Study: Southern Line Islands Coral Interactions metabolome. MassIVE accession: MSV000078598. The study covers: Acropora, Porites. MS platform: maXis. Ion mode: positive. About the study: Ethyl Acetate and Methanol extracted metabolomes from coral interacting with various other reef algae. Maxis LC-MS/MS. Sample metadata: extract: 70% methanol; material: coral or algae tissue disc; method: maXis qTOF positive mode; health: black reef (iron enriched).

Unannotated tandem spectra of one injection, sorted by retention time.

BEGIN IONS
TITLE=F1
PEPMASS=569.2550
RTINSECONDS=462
109.094 20
135.118 20
175.142 22
237.107 23
258.114 20
291.156 25
292.244 23
293.139 21
294.237 21
302.204 33
309.280 21
322.913 23
335.204 21
341.179 42
342.185 21
361.215 20
389.262 23
448.292 29
497.296 22
507.368 21
509.240 20
569.256 100
END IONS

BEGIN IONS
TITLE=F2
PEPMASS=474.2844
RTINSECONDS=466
123.117 46
143.021 53
163.075 52
174.132 45
175.108 89
202.123 54
220.134 55
238.140 90
240.133 46
251.131 48
273.076 57
292.908 48
307.110 45
308.150 46
317.170 52
320.226 47
341.217 46
345.276 46
373.321 45
399.870 60
472.492 49
474.279 100
END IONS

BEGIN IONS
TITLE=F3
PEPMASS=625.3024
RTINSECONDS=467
105.065 26
107.080 27
133.088 29
135.077 28
235.138 29
238.144 27
263.127 28
283.146 26
311.180 41
315.673 30
323.207 27
331.243 29
355.233 29
377.281 31
413.217 28
418.021 28
422.836 28
498.775 27
552.277 36
565.278 43
566.279 33
625.301 100
END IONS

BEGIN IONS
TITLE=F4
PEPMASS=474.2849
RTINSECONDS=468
115.075 31
134.031 35
165.132 30
166.992 31
174.128 32
176.115 31
198.070 37
202.123 100
223.094 34
235.135 32
242.111 35
301.175 32
319.368 34
397.295 30
407.166 31
409.302 32
413.338 35
416.208 31
437.241 31
457.334 35
472.306 30
474.290 39
END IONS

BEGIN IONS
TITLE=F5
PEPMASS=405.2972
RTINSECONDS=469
45.030 47
91.055 69
109.064 51
111.040 52
187.151 62
191.118 61
204.932 48
227.191 44
235.131 44
261.911 54
289.176 55
303.195 47
320.226 41
321.127 49
330.185 46
335.186 44
357.171 50
387.225 44
389.242 50
403.244 100
403.285 100
405.298 46
END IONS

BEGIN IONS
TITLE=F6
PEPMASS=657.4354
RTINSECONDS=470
155.951 19
173.035 18
197.113 19
209.156 23
260.184 18
267.124 64
305.182 20
311.165 27
323.184 100
324.199 19
332.275 22
341.187 18
349.247 21
368.021 20
403.091 20
415.173 44
417.186 20
471.235 20
472.242 38
527.296 30
539.180 22
655.412 22
END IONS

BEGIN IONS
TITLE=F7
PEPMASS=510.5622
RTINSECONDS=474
93.071 8
123.040 7
157.090 7
171.120 7
179.153 8
181.078 7
219.177 8
224.085 7
243.221 8
258.281 12
260.178 8
263.118 7
270.150 7
282.306 9
286.317 11
293.293 9
306.371 7
336.181 13
375.054 7
432.166 7
492.552 11
510.565 100
END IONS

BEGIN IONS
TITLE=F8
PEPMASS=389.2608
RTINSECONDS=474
113.062 80
135.059 80
140.023 75
149.024 71
160.126 86
167.064 69
187.106 77
188.123 69
195.145 100
213.075 71
215.143 68
220.184 80
263.163 72
277.151 72
283.143 78
303.157 77
329.243 88
335.207 86
343.193 71
344.202 68
387.222 83
387.250 77
END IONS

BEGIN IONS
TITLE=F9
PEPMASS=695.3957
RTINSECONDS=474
174.947 32
188.114 29
253.075 32
293.201 34
295.147 31
299.185 31
319.312 34
343.286 29
363.143 33
367.190 28
369.199 29
369.233 34
382.254 27
491.032 34
528.435 36
561.377 33
580.317 30
622.695 27
661.249 27
680.072 32
693.445 49
695.397 100
END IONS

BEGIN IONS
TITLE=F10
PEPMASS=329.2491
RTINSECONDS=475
105.088 61
115.058 63
116.988 70
119.087 66
121.061 66
123.082 69
135.112 63
137.996 63
139.078 61
147.122 60
161.108 69
161.132 66
173.127 69
175.150 100
187.145 64
221.095 94
224.064 61
261.177 64
268.259 67
269.228 75
286.162 90
327.328 61
END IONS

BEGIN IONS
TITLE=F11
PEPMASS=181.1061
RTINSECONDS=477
91.057 100
97.979 40
105.033 50
119.020 25
126.976 36
133.095 40
139.115 35
152.951 45
END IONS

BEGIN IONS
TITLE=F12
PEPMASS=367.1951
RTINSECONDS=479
121.094 61
124.080 73
131.000 74
131.085 63
135.043 89
148.044 69
153.023 69
159.117 60
161.142 69
169.066 66
170.036 63
189.181 73
191.074 69
203.042 60
203.232 61
211.099 61
211.151 60
218.078 73
219.067 100
311.188 70
345.227 66
350.251 66
END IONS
